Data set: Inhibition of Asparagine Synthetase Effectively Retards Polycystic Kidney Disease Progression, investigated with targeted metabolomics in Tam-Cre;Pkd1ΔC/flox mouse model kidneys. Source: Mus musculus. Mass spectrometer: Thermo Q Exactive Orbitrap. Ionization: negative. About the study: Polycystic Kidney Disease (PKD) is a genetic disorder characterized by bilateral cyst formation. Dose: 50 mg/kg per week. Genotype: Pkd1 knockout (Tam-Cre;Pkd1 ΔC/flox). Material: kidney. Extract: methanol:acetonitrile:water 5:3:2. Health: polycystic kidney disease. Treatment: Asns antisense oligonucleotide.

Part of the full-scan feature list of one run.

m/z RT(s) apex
176.093 40 1.3e6
310.126 40 7.0e5
245.013 40 6.7e6
154.062 40 1.9e6
414.140 40 1.6e6
301.057 40 1.5e6
114.056 40 1.1e6
112.986 40 3.3e7
68.996 40 6.3e6
218.103 40 4.7e6
189.034 40 2.5e6
225.099 40 1.1e6
228.081 40 9.9e5
125.018 40 6.6e5
212.002 41 1.3e7
267.074 41 6.3e6
243.062 41 6.2e6
130.087 41 6.1e6
173.009 41 4.3e6
182.046 41 3.3e6
116.072 41 3.3e6
135.031 41 3.2e6
305.013 41 3.0e6
141.017 41 2.3e6
99.008 41 1.8e6
111.020 41 1.6e6
187.098 41 1.5e6
226.996 41 1.5e6
144.067 41 1.4e6
129.019 41 1.3e6
158.082 41 1.2e6
320.092 41 1.2e6
128.035 41 1.2e6
239.115 41 1.0e6
142.999 41 1.0e6
204.067 41 9.4e5
460.792 41 9.1e5
112.052 41 8.9e5
326.111 41 8.3e5
188.093 41 7.8e5
